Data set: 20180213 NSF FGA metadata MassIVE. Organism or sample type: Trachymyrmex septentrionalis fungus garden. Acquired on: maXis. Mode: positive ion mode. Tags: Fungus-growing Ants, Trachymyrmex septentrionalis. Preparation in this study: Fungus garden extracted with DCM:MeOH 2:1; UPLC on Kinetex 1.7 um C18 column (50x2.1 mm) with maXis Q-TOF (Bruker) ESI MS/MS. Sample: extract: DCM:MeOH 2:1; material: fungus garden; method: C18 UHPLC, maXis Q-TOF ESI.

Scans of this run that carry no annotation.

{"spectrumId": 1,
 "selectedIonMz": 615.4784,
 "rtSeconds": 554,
 "msms": {"177.087": 1000, "193.117": 562, "223.056": 307, "241.069": 282, "195.063": 220, "309.201": 167, "169.044": 156, "169.086": 114, "178.087": 112, "469.349": 107, "177.054": 102, "337.230": 99, "151.077": 96, "338.238": 85, "194.116": 82, "221.046": 72, "123.078": 68, "222.042": 63, "196.073": 54, "310.204": 54, "237.151": 53, "141.050": 53}}

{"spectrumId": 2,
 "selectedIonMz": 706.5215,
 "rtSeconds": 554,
 "msms": {"706.527": 1000, "594.397": 508, "482.266": 279, "438.286": 265, "579.357": 224, "326.158": 180, "306.131": 172, "290.138": 164, "324.146": 157, "307.134": 146, "370.146": 140, "246.147": 135, "327.074": 129, "370.174": 124, "393.291": 121, "483.284": 119, "111.081": 114, "336.144": 112, "271.107": 109, "291.125": 107, "392.209": 107, "595.402": 105}}

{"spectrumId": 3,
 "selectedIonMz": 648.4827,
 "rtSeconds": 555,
 "msms": {"286.143": 1000, "378.224": 886, "304.155": 644, "190.121": 509, "406.218": 506, "322.167": 437, "287.143": 333, "648.486": 329, "379.231": 293, "177.085": 289, "350.158": 284, "245.117": 223, "188.107": 220, "332.221": 220, "360.215": 207, "407.224": 193, "305.154": 154, "490.353": 153, "462.281": 129, "277.167": 110, "518.344": 109, "434.295": 109}}

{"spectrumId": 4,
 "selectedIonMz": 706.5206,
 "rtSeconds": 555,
 "msms": {"706.523": 1000, "246.150": 481, "318.131": 361, "244.130": 296, "169.046": 261, "290.136": 249, "563.495": 243, "179.031": 204, "594.400": 172, "482.266": 169, "316.134": 168, "308.141": 167, "150.090": 160, "97.101": 157, "580.362": 157, "392.285": 151, "550.415": 151, "464.266": 144, "419.270": 142, "383.190": 141, "504.402": 137, "247.051": 135}}

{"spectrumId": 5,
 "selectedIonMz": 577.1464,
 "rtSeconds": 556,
 "msms": {"410.159": 1000, "187.110": 759, "411.162": 345, "354.094": 263, "243.173": 247, "215.180": 198, "188.111": 143, "261.127": 131, "577.143": 125, "244.176": 102, "229.159": 85, "174.100": 70, "165.974": 70, "354.182": 64, "206.111": 60, "466.315": 51, "412.155": 51, "519.344": 51, "190.122": 46, "242.195": 43, "217.106": 43, "255.182": 43}}

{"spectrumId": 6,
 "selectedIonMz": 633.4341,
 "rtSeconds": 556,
 "msms": {"633.435": 1000, "521.306": 257, "522.306": 141, "362.333": 51, "409.182": 42, "577.370": 41, "303.228": 38, "136.068": 38, "249.110": 38, "521.354": 37, "332.215": 35, "447.237": 34, "469.199": 33, "195.063": 32, "523.323": 31, "410.199": 30, "203.144": 28, "437.209": 28, "486.402": 28, "411.198": 27, "179.057": 26, "465.266": 26}}

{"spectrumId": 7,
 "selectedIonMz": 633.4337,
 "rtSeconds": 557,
 "msms": {"633.427": 1000, "521.308": 623, "522.315": 438, "631.423": 112, "425.939": 107, "391.294": 105, "295.024": 102, "505.979": 102, "523.304": 92, "274.996": 90, "572.912": 87, "391.175": 85, "374.156": 84, "315.186": 81, "577.415": 81, "168.995": 80, "184.888": 79, "447.250": 75, "208.148": 74, "585.532": 73, "319.227": 71, "335.213": 71}}

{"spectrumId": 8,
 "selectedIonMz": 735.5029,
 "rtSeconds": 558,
 "msms": {"735.500": 1000, "239.090": 587, "193.083": 233, "733.483": 210, "731.512": 125, "221.083": 115, "675.477": 107, "240.094": 87, "257.102": 84, "623.380": 81, "732.527": 67, "194.084": 57, "719.517": 55, "563.348": 52, "211.094": 50, "622.357": 50, "111.099": 49, "106.068": 47, "159.135": 47, "364.163": 46, "256.136": 46, "132.045": 45}}

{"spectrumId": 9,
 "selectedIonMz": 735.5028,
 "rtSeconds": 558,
 "msms": {"735.505": 1000, "239.090": 451, "733.484": 440, "731.526": 205, "237.074": 199, "283.118": 125, "193.080": 116, "221.074": 95, "675.467": 92, "410.203": 86, "351.230": 86, "674.458": 77, "391.201": 75, "205.030": 73, "219.059": 68, "336.276": 67, "240.087": 66, "449.216": 66, "193.009": 64, "201.092": 63, "471.114": 63, "619.383": 63}}

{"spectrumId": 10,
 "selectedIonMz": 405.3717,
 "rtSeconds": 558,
 "msms": {"153.087": 1000, "405.369": 858, "181.121": 344, "125.094": 295, "209.148": 279, "167.105": 235, "195.138": 219, "151.068": 182, "149.096": 162, "341.278": 155, "112.970": 153, "293.206": 151, "212.122": 146, "125.061": 129, "154.093": 118, "141.086": 117, "307.258": 102, "196.135": 95, "391.197": 93, "366.253": 91, "344.744": 55}}

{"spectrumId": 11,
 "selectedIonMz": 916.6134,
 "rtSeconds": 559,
 "msms": {"916.610": 1000, "856.592": 106, "379.199": 78, "857.609": 77, "281.190": 72, "378.188": 60, "334.167": 59, "914.600": 55, "342.193": 54, "105.068": 54, "332.192": 53, "748.508": 50, "396.205": 49, "159.115": 48, "303.153": 48, "785.497": 48, "833.668": 48, "242.127": 47, "804.494": 47, "321.135": 46, "200.093": 46, "259.167": 46}}

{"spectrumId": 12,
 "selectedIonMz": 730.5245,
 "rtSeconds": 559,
 "msms": {"730.527": 1000, "294.135": 459, "728.499": 369, "477.318": 297, "239.089": 218, "616.376": 141, "266.148": 136, "618.399": 133, "391.283": 115, "727.481": 114, "392.274": 111, "619.419": 94, "479.236": 84, "219.065": 80, "215.140": 75, "257.091": 75, "164.097": 74, "255.102": 74, "237.073": 72, "163.109": 70, "355.081": 70, "537.359": 68}}

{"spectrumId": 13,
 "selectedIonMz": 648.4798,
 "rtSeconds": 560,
 "msms": {"286.143": 1000, "294.135": 846, "211.058": 815, "350.158": 668, "535.328": 662, "475.307": 660, "229.072": 630, "304.155": 571, "190.119": 504, "287.150": 471, "245.112": 393, "587.429": 374, "276.154": 352, "322.160": 316, "490.357": 311, "378.227": 278, "462.277": 270, "536.356": 251, "217.133": 239, "491.351": 233, "406.218": 224, "305.161": 220}}

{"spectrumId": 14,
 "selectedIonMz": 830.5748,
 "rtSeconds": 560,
 "msms": {"830.574": 1000, "828.556": 145, "770.552": 115, "288.158": 88, "334.166": 63, "771.554": 59, "719.440": 48, "306.173": 46, "231.117": 41, "358.163": 40, "352.174": 40, "335.170": 35, "152.080": 28, "826.591": 27, "389.261": 27, "599.433": 26, "387.221": 25, "828.156": 25, "360.172": 24, "333.128": 24, "562.292": 24, "296.119": 23}}

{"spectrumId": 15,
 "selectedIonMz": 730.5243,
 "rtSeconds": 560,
 "msms": {"730.521": 1000, "391.280": 600, "294.132": 365, "477.322": 249, "728.502": 196, "237.072": 193, "239.089": 163, "478.317": 151, "727.492": 122, "560.259": 116, "477.378": 90, "618.394": 86, "221.081": 84, "561.273": 79, "619.391": 77, "561.307": 74, "266.131": 68, "230.120": 65, "150.087": 64, "193.089": 63, "365.192": 61, "219.067": 61}}

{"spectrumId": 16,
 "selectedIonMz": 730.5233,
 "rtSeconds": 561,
 "msms": {"730.523": 1000, "391.278": 814, "477.313": 481, "294.133": 423, "239.088": 266, "560.268": 205, "727.490": 198, "561.264": 186, "392.284": 158, "478.320": 150, "562.256": 149, "562.282": 146, "728.493": 128, "179.101": 118, "231.170": 116, "295.140": 113, "616.373": 110, "237.074": 100, "349.228": 100, "194.130": 98, "288.186": 88, "357.118": 86}}

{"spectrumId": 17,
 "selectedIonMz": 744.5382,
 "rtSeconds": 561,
 "msms": {"744.543": 1000, "632.416": 192, "741.489": 161, "742.501": 108, "332.146": 86, "290.180": 73, "288.157": 63, "242.148": 54, "363.180": 52, "367.136": 52, "504.960": 52, "225.141": 51, "633.418": 49, "191.143": 49, "259.128": 48, "460.272": 48, "334.156": 46, "417.234": 45, "291.156": 45, "489.323": 44, "458.334": 43, "346.965": 42}}

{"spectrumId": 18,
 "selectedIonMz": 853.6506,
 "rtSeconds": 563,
 "msms": {"334.163": 1000, "352.181": 326, "108.087": 270, "853.643": 247, "336.157": 168, "270.151": 162, "444.269": 145, "555.016": 130, "510.318": 128, "354.186": 122, "851.554": 118, "134.086": 106, "335.171": 106, "353.184": 105, "194.119": 97, "309.220": 97, "688.375": 90, "192.098": 89, "161.131": 88, "328.132": 88, "435.228": 84, "293.170": 82}}

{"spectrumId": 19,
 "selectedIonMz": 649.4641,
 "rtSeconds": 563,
 "msms": {"649.466": 1000, "213.075": 372, "647.448": 334, "537.346": 252, "294.134": 119, "423.195": 112, "535.320": 110, "589.449": 94, "195.065": 85, "538.348": 79, "477.317": 78, "590.448": 65, "194.127": 56, "425.208": 42, "322.171": 36, "365.185": 34, "139.073": 31, "230.118": 30, "312.139": 28, "256.105": 27, "295.144": 27, "536.322": 27}}

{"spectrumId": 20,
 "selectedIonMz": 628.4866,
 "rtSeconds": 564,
 "msms": {"213.075": 1000, "195.065": 270, "167.069": 260, "185.077": 194, "193.047": 188, "139.075": 174, "214.077": 171, "121.064": 113, "177.058": 109, "211.057": 101, "151.035": 85, "193.116": 84, "123.077": 79, "177.089": 78, "194.056": 60, "168.072": 58, "207.067": 58, "337.245": 46, "231.091": 45, "149.056": 44, "178.093": 44, "161.059": 39}}

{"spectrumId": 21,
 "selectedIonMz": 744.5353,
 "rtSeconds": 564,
 "msms": {"744.543": 1000, "684.515": 239, "742.507": 174, "632.416": 163, "308.146": 145, "685.524": 75, "572.389": 69, "262.144": 65, "573.415": 62, "290.141": 55, "741.478": 54, "251.078": 52, "666.522": 52, "633.423": 51, "251.092": 47, "306.136": 46, "305.167": 42, "701.418": 41, "682.505": 39, "138.065": 38, "138.048": 37, "304.158": 37}}

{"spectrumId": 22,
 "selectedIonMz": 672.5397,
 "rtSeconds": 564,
 "msms": {"213.072": 1000, "214.076": 264, "669.423": 222, "577.510": 209, "561.371": 183, "161.128": 159, "108.084": 152, "207.064": 152, "239.164": 144, "167.058": 136, "211.062": 134, "307.180": 133, "575.500": 122, "578.522": 122, "607.454": 120, "587.221": 119, "325.185": 116, "669.955": 114, "670.936": 114, "670.602": 112, "151.036": 111, "386.199": 109}}

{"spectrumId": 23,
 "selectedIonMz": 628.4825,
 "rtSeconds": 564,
 "msms": {"213.075": 1000, "193.047": 195, "195.063": 189, "211.060": 169, "167.067": 111, "149.056": 76, "214.080": 63, "625.047": 59, "139.072": 50, "212.064": 47, "177.059": 45, "177.089": 45, "193.119": 43, "153.053": 38, "185.082": 37, "121.064": 36, "231.083": 36, "196.068": 28, "151.041": 27, "356.110": 27, "213.116": 26, "194.054": 22}}

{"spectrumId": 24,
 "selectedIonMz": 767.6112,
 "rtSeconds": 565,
 "msms": {"308.148": 1000, "213.072": 224, "306.137": 211, "666.528": 206, "309.143": 203, "326.154": 203, "280.159": 190, "260.119": 187, "244.132": 174, "284.289": 169, "250.154": 163, "137.094": 156, "266.146": 153, "210.072": 150, "513.403": 149, "140.064": 145, "651.454": 144, "764.019": 144, "362.199": 139, "350.148": 137, "398.129": 137, "325.148": 136}}

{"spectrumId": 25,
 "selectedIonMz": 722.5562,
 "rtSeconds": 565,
 "msms": {"308.144": 1000, "244.132": 391, "262.141": 316, "290.133": 301, "234.146": 156, "150.090": 135, "310.153": 135, "291.141": 128, "216.135": 127, "382.228": 123, "309.151": 113, "720.517": 110, "280.156": 96, "579.352": 81, "190.160": 79, "424.272": 76, "666.512": 69, "719.522": 66, "272.127": 65, "593.362": 62, "326.160": 61, "250.138": 60}}

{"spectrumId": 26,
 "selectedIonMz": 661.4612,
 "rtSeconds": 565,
 "msms": {"661.463": 1000, "477.311": 403, "262.140": 342, "549.344": 222, "280.149": 204, "272.120": 169, "260.133": 146, "100.111": 143, "115.089": 136, "290.133": 128, "216.136": 116, "244.132": 102, "345.248": 102, "507.593": 98, "179.169": 96, "325.080": 95, "261.273": 94, "265.162": 92, "246.111": 91, "451.008": 91, "252.141": 88, "550.334": 86}}

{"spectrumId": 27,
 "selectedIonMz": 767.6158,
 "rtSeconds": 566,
 "msms": {"308.149": 1000, "290.144": 377, "705.499": 202, "767.620": 188, "363.781": 181, "309.150": 175, "727.481": 172, "353.223": 170, "363.192": 169, "262.141": 153, "310.150": 143, "229.126": 140, "728.499": 132, "391.282": 130, "115.071": 127, "156.137": 127, "249.113": 127, "311.127": 127, "216.128": 124, "557.394": 124, "326.163": 119, "174.125": 118}}

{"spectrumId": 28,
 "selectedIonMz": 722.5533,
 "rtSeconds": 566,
 "msms": {"308.148": 1000, "290.137": 341, "244.127": 249, "309.148": 116, "288.115": 111, "262.143": 93, "278.137": 87, "250.141": 80, "306.130": 75, "280.149": 73, "217.143": 72, "719.525": 72, "234.149": 68, "263.142": 56, "291.135": 53, "424.259": 52, "603.531": 51, "454.227": 46, "553.325": 44, "150.127": 43, "245.133": 43, "596.362": 40}}

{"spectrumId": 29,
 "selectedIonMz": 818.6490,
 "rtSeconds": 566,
 "msms": {"818.653": 1000, "649.458": 537, "706.519": 470, "648.443": 245, "647.456": 235, "650.477": 181, "707.529": 178, "389.175": 161, "482.301": 156, "167.060": 145, "435.284": 119, "547.402": 119, "418.257": 117, "177.115": 116, "179.117": 116, "212.063": 116, "305.147": 116, "706.448": 102, "535.309": 101, "519.448": 100, "520.422": 99, "126.073": 94}}

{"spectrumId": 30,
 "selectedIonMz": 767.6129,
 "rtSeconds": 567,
 "msms": {"308.149": 1000, "306.131": 284, "326.161": 253, "705.499": 242, "290.133": 221, "262.137": 182, "161.057": 172, "216.136": 172, "280.157": 163, "477.081": 152, "309.159": 147, "719.498": 144, "429.283": 143, "251.047": 141, "440.264": 140, "234.144": 138, "765.620": 132, "246.129": 127, "319.082": 124, "454.213": 124, "377.195": 123, "177.088": 121}}

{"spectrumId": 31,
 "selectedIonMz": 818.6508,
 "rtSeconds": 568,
 "msms": {"818.648": 1000, "706.528": 183, "576.392": 126, "221.084": 122, "418.247": 104, "708.535": 99, "648.473": 92, "394.278": 88, "494.212": 88, "109.100": 87, "482.301": 87, "816.581": 87, "438.281": 83, "337.134": 80, "306.137": 79, "308.149": 73, "304.946": 72, "320.113": 71, "363.159": 70, "707.530": 70, "575.438": 69, "322.088": 68}}

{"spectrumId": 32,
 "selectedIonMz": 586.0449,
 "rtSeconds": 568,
 "msms": {"558.023": 1000, "455.984": 296, "583.268": 251, "559.020": 232, "586.041": 213, "127.990": 204, "105.061": 179, "307.093": 166, "584.267": 164, "272.190": 162, "558.127": 145, "312.269": 140, "393.964": 138, "216.132": 130, "296.983": 130, "337.233": 130, "494.005": 130, "204.980": 128, "269.008": 123, "584.233": 123, "475.980": 119, "289.945": 113}}

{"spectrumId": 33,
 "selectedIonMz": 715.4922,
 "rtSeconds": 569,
 "msms": {"173.131": 1000, "327.230": 540, "328.232": 191, "174.137": 166, "345.182": 98, "185.124": 69, "656.488": 68, "143.082": 59, "317.189": 58, "131.086": 57, "327.083": 54, "207.134": 53, "329.197": 52, "329.242": 51, "160.120": 50, "245.234": 50, "186.132": 49, "265.187": 47, "255.208": 46, "256.213": 46, "224.153": 44, "231.180": 44}}

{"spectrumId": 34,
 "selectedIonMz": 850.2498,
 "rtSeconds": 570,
 "msms": {"355.070": 1000, "371.100": 394, "223.063": 356, "356.068": 316, "299.065": 278, "217.099": 274, "429.090": 239, "359.029": 227, "341.014": 222, "357.065": 175, "266.999": 163, "342.018": 161, "225.037": 136, "300.060": 129, "285.010": 128, "361.029": 128, "519.355": 127, "847.551": 119, "281.048": 118, "415.042": 116, "848.576": 114, "317.224": 108}}

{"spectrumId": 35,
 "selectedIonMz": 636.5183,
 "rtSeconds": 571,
 "msms": {"264.120": 1000, "262.104": 613, "190.119": 296, "236.126": 199, "265.126": 180, "216.099": 164, "192.136": 158, "218.121": 144, "163.109": 139, "220.093": 131, "327.079": 110, "280.114": 106, "263.108": 88, "282.134": 85, "168.095": 82, "221.100": 74, "579.359": 70, "246.115": 69, "147.093": 68, "453.220": 65, "309.327": 62, "266.117": 60}}

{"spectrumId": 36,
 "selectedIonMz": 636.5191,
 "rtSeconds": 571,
 "msms": {"264.122": 1000, "262.106": 715, "190.122": 406, "220.097": 350, "265.128": 292, "192.137": 246, "163.109": 217, "216.101": 205, "218.114": 179, "236.130": 145, "193.084": 120, "280.117": 106, "150.095": 104, "234.110": 103, "225.078": 96, "151.072": 73, "237.131": 72, "165.129": 70, "246.112": 68, "263.112": 67, "310.306": 63, "207.063": 60}}

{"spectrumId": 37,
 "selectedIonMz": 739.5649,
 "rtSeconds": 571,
 "msms": {"575.431": 1000, "739.561": 554, "391.284": 402, "737.475": 355, "308.149": 268, "576.431": 226, "396.250": 122, "392.288": 119, "593.381": 117, "682.430": 117, "486.363": 112, "207.136": 108, "262.146": 91, "164.008": 87, "566.309": 86, "244.130": 82, "302.188": 82, "278.141": 81, "279.134": 80, "151.108": 77, "168.094": 75, "705.487": 73}}

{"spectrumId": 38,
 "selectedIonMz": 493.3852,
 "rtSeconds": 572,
 "msms": {"493.386": 1000, "381.260": 802, "382.264": 173, "269.133": 153, "383.267": 61, "336.796": 45, "381.792": 40, "363.791": 38, "274.811": 37, "157.011": 36, "223.132": 31, "270.146": 31, "453.398": 27, "273.775": 27, "318.793": 27, "251.136": 27, "226.870": 26, "174.882": 23, "324.888": 23, "316.785": 22, "289.811": 22, "147.115": 21}}

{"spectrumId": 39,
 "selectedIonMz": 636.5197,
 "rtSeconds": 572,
 "msms": {"264.121": 1000, "192.137": 281, "190.120": 189, "236.129": 174, "262.104": 172, "218.117": 113, "163.108": 108, "220.095": 92, "265.128": 80, "282.126": 71, "237.113": 56, "453.227": 55, "191.122": 55, "221.100": 55, "216.098": 51, "165.124": 45, "246.114": 41, "579.368": 35, "310.314": 34, "327.077": 29, "220.133": 29, "266.127": 28}}

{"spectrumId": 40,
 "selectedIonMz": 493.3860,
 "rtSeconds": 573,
 "msms": {"493.386": 1000, "381.261": 928, "269.139": 212, "382.268": 212, "383.272": 80, "223.128": 58, "382.103": 49, "408.797": 46, "157.008": 45, "238.030": 45, "307.763": 44, "95.032": 42, "363.791": 41, "158.937": 40, "253.186": 40, "280.869": 39, "273.793": 38, "437.097": 38, "381.212": 38, "472.378": 38, "149.044": 37, "201.865": 37}}

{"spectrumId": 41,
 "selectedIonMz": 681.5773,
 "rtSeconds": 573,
 "msms": {"264.119": 1000, "190.126": 153, "164.114": 141, "120.968": 134, "372.154": 126, "283.134": 124, "220.098": 122, "591.273": 122, "264.184": 105, "516.374": 103, "679.487": 101, "265.127": 99, "105.069": 94, "192.131": 94, "218.115": 94, "236.128": 94, "351.298": 91, "415.196": 88, "165.127": 86, "281.126": 86, "679.549": 85, "297.282": 84}}

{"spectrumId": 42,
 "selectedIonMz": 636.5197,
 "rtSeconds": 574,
 "msms": {"264.122": 1000, "192.138": 292, "190.123": 198, "236.125": 186, "163.108": 176, "218.116": 137, "282.132": 115, "265.122": 84, "150.090": 57, "193.139": 53, "579.363": 52, "453.218": 48, "246.114": 39, "165.126": 39, "191.122": 36, "168.098": 34, "164.116": 32, "264.168": 31, "266.127": 29, "327.072": 28, "162.124": 27, "220.133": 26}}

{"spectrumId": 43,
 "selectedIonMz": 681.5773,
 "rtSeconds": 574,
 "msms": {"264.121": 1000, "190.119": 252, "192.135": 233, "158.104": 188, "511.260": 178, "416.167": 165, "233.079": 145, "449.005": 139, "115.086": 135, "324.237": 134, "592.264": 134, "265.130": 129, "282.131": 129, "512.234": 125, "236.111": 124, "280.273": 122, "201.154": 120, "324.129": 120, "323.187": 116, "486.411": 114, "465.330": 111, "517.062": 111}}

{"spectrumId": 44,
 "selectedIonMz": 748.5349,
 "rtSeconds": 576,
 "msms": {"748.531": 1000, "688.513": 969, "745.534": 293, "690.520": 207, "228.089": 194, "576.393": 186, "689.515": 166, "312.145": 161, "666.532": 158, "667.543": 138, "341.210": 129, "442.422": 117, "688.427": 117, "396.273": 115, "554.404": 114, "636.408": 113, "732.433": 105, "466.333": 100, "470.344": 98, "211.058": 97, "577.396": 91, "375.262": 88}}

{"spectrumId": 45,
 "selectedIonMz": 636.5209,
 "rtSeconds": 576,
 "msms": {"264.123": 1000, "262.110": 359, "190.121": 269, "579.359": 246, "453.225": 163, "163.107": 143, "165.125": 137, "236.119": 135, "192.139": 131, "220.090": 124, "327.334": 122, "218.118": 120, "327.130": 101, "250.132": 98, "580.369": 98, "168.095": 95, "310.311": 94, "177.073": 93, "190.154": 90, "265.127": 90, "319.059": 89, "238.138": 81}}

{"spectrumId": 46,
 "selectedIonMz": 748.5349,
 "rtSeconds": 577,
 "msms": {"748.530": 1000, "688.513": 609, "182.082": 354, "689.513": 321, "228.082": 281, "576.372": 231, "745.553": 173, "746.525": 173, "746.550": 172, "464.265": 165, "666.511": 147, "667.536": 145, "95.080": 139, "190.910": 139, "554.417": 139, "312.217": 132, "211.062": 129, "702.502": 129, "744.533": 124, "446.326": 117, "619.356": 116, "99.061": 115}}

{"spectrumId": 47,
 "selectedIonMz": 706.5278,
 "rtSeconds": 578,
 "msms": {"706.528": 1000, "550.413": 235, "336.214": 207, "436.266": 193, "604.450": 170, "548.398": 157, "594.396": 151, "448.337": 138, "438.283": 127, "337.227": 119, "494.335": 106, "288.119": 104, "260.131": 104, "605.469": 104, "549.394": 96, "703.008": 92, "595.398": 85, "211.091": 77, "338.230": 76, "392.285": 76, "651.460": 72, "606.476": 69}}

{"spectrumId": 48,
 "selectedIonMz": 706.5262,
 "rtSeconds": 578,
 "msms": {"706.532": 1000, "594.399": 389, "448.335": 288, "177.088": 271, "337.238": 264, "550.414": 238, "436.262": 142, "482.266": 133, "392.282": 128, "338.237": 122, "336.227": 114, "497.382": 112, "242.202": 109, "492.334": 109, "353.264": 108, "438.280": 102, "311.186": 95, "244.129": 94, "703.006": 89, "702.525": 84, "242.133": 83, "265.177": 77}}

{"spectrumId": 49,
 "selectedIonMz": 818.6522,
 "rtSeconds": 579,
 "msms": {"818.654": 1000, "761.602": 171, "101.074": 167, "456.528": 155, "706.523": 141, "565.436": 138, "594.381": 137, "519.415": 126, "305.155": 118, "306.137": 118, "337.174": 118, "383.247": 118, "301.190": 115, "578.409": 115, "191.070": 113, "323.158": 112, "291.252": 111, "548.349": 111, "607.426": 109, "435.292": 106, "216.136": 105, "217.146": 104}}

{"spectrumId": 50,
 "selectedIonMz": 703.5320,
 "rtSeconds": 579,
 "msms": {"177.086": 1000, "265.175": 407, "337.232": 385, "193.121": 167, "338.240": 83, "550.422": 79, "425.318": 77, "353.264": 71, "497.390": 71, "178.086": 63, "266.172": 59, "194.121": 49, "595.396": 47, "336.217": 43, "135.113": 42, "183.185": 39, "594.405": 38, "362.194": 33, "436.258": 33, "364.220": 28, "246.132": 28, "593.368": 28}}

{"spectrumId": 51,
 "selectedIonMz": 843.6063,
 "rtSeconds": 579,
 "msms": {"843.608": 1000, "783.590": 248, "784.579": 160, "731.482": 102, "311.107": 82, "306.137": 63, "761.587": 59, "263.017": 53, "335.214": 48, "417.212": 45, "841.168": 45, "192.065": 45, "840.578": 44, "458.973": 43, "677.461": 43, "497.368": 43, "324.162": 42, "644.443": 42, "732.491": 39, "304.981": 39, "323.163": 39, "650.498": 39}}

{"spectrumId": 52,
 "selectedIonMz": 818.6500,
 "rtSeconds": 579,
 "msms": {"818.649": 1000, "707.522": 179, "482.287": 160, "435.294": 155, "418.259": 146, "306.130": 136, "761.591": 130, "550.398": 118, "346.287": 114, "323.158": 112, "358.206": 110, "305.162": 104, "594.382": 100, "719.211": 99, "244.133": 96, "663.534": 96, "706.533": 96, "245.267": 92, "423.208": 91, "428.263": 91, "735.513": 91, "815.669": 90}}

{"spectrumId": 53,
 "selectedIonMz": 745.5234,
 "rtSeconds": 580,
 "msms": {"745.520": 1000, "743.507": 327, "742.542": 228, "217.111": 205, "281.140": 191, "295.088": 188, "741.506": 179, "688.518": 165, "521.281": 156, "309.130": 155, "235.128": 140, "161.053": 137, "267.077": 133, "517.345": 133, "570.368": 129, "169.121": 127, "684.495": 124, "223.063": 123, "232.072": 120, "577.456": 120, "579.201": 114, "737.766": 114}}

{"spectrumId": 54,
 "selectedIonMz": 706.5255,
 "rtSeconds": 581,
 "msms": {"177.090": 1000, "706.525": 988, "337.236": 695, "594.400": 466, "193.118": 362, "265.139": 279, "265.181": 240, "550.408": 221, "551.408": 209, "177.056": 181, "436.259": 180, "111.078": 177, "235.162": 167, "593.417": 148, "595.404": 148, "310.155": 140, "281.212": 129, "439.292": 129, "604.475": 128, "132.043": 126, "181.115": 126, "420.283": 126}}

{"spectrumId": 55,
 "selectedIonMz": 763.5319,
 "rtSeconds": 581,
 "msms": {"763.535": 1000, "761.522": 224, "719.506": 125, "125.103": 94, "437.212": 87, "593.370": 85, "264.141": 79, "223.097": 76, "352.142": 74, "651.410": 73, "652.395": 72, "379.291": 69, "106.071": 67, "703.906": 67, "704.510": 64, "598.298": 64, "292.153": 63, "337.191": 61, "357.139": 61, "580.369": 59, "696.505": 59, "173.078": 59}}

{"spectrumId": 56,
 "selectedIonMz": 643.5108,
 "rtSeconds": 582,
 "msms": {"177.087": 1000, "193.117": 467, "337.233": 462, "497.380": 295, "178.087": 111, "338.238": 90, "498.388": 60, "209.148": 45, "249.146": 42, "191.103": 37, "194.120": 36, "265.176": 28, "339.253": 23, "202.072": 21, "177.023": 21}}

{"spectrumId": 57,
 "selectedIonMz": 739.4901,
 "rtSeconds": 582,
 "msms": {"739.493": 1000, "575.435": 55, "277.065": 51, "576.420": 40, "208.988": 39, "309.129": 37, "570.402": 37, "267.090": 35, "223.095": 34, "247.147": 34, "323.147": 33, "458.259": 32, "207.135": 31, "168.126": 31, "735.540": 30, "512.278": 30, "302.229": 30, "337.229": 30, "720.540": 30, "313.170": 29, "737.477": 29, "369.148": 28}}

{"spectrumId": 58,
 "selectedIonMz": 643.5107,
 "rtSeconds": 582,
 "msms": {"177.086": 1000, "193.118": 426, "337.233": 391, "497.382": 187, "178.091": 106, "338.236": 78, "498.387": 55, "353.266": 44, "265.176": 34, "179.102": 33, "194.118": 30, "191.099": 29}}

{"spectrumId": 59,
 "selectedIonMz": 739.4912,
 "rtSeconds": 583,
 "msms": {"739.485": 1000, "575.426": 53, "680.460": 50, "309.133": 40, "701.429": 37, "195.167": 33, "396.232": 31, "737.499": 30, "355.067": 29, "679.431": 29, "568.457": 28, "245.114": 28, "256.113": 28, "310.146": 27, "144.992": 26, "290.132": 26, "386.214": 26, "568.280": 26, "115.957": 26, "350.197": 26, "239.101": 25, "665.414": 24}}

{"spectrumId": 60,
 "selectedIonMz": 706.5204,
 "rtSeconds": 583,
 "msms": {"706.531": 1000, "594.409": 332, "482.271": 125, "420.283": 119, "306.140": 93, "362.206": 93, "318.204": 93, "446.333": 89, "408.198": 85, "595.411": 85, "492.322": 83, "405.290": 79, "288.122": 77, "316.187": 76, "344.195": 72, "193.119": 69, "218.164": 67, "128.038": 66, "240.157": 66, "567.190": 64, "331.925": 64, "438.295": 64}}

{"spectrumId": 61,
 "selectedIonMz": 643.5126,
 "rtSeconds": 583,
 "msms": {"177.087": 1000, "193.118": 426, "337.234": 358, "497.378": 177, "265.176": 65, "194.119": 43, "178.090": 27, "235.167": 25, "498.387": 24}}

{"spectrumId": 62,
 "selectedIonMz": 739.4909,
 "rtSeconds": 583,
 "msms": {"739.489": 1000, "701.423": 281, "624.385": 230, "281.134": 164, "567.316": 150, "309.137": 144, "737.505": 128, "623.384": 95, "567.348": 87, "149.093": 85, "719.489": 83, "737.621": 83, "206.149": 82, "575.430": 81, "737.087": 71, "252.150": 68, "511.263": 61, "736.579": 61, "277.082": 61, "427.154": 61, "463.308": 60, "698.242": 59}}

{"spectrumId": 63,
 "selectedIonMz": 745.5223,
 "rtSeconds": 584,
 "msms": {"745.524": 1000, "701.431": 298, "741.497": 203, "309.132": 202, "702.440": 124, "633.408": 121, "603.537": 110, "743.555": 110, "199.030": 89, "521.265": 86, "491.380": 78, "528.375": 77, "703.470": 72, "310.136": 65, "360.026": 65, "683.943": 58, "121.142": 58, "632.399": 58, "223.162": 56, "742.495": 55, "743.500": 54, "229.114": 52}}
